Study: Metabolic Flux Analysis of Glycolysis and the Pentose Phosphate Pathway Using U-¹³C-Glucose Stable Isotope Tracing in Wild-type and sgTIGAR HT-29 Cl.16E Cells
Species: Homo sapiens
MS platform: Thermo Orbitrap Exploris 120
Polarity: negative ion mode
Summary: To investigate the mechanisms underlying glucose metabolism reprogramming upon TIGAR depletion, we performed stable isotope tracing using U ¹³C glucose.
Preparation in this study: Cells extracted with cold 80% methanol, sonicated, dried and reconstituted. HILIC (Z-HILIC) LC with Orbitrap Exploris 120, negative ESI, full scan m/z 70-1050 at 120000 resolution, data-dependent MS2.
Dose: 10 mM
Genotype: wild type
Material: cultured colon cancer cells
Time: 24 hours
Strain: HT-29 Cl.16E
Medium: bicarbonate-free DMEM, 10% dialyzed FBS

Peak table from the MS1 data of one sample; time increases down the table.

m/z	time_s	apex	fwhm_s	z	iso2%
642.1033	335	2.0e6	3	-	-
636.0828	335	1.6e6	2	1	23
309.0553	335	1.0e6	1	-	-
201.0710	335	9.3e5	2	1	19
722.0529	335	6.9e5	1	-	-
306.5469	335	6.7e5	2	-	-
640.0962	335	5.9e5	3	-	-
639.0932	335	5.7e5	3	2	-
721.0498	335	4.7e5	1	-	-
114.0301	335	3.9e5	2	-	-
92.0345	335	3.9e5	8	-	-
642.6046	335	3.8e5	2	-	-
720.0453	335	3.7e5	1	-	-
660.0845	335	3.3e5	2	-	-
725.1114	335	3.0e5	3	-	-
719.0432	335	2.9e5	1	-	-
714.0261	335	2.8e5	1	-	-
697.0950	335	2.7e5	2	1	-
113.0267	335	2.4e5	2	-	-
308.5538	335	2.2e5	1	-	-
499.0639	335	2.2e5	2	-	-
203.0866	336	1.4e6	2	-	-
310.5603	336	1.1e6	2	-	-
310.0586	336	1.1e6	2	-	-
309.5570	336	8.1e5	2	-	-
635.0794	336	7.3e5	2	-	-
633.0732	336	4.5e5	3	-	-
203.0231	336	3.3e5	19	-	-
306.0454	336	2.9e5	2	-	-
726.1138	336	2.8e5	3	-	-
239.0597	336	2.5e5	1	-	-
404.9757	336	2.5e5	2	-	-
269.9316	336	2.3e5	1	-	-
640.5976	336	2.2e5	2	-	-
658.0641	336	2.1e5	2	-	-
345.0088	336	1.6e6	1	-	-
78.9590	336	1.1e6	2	-	-
196.8949	336	8.5e5	2	-	-
634.0762	336	5.1e5	2	-	-
180.8999	336	4.9e5	2	-	-
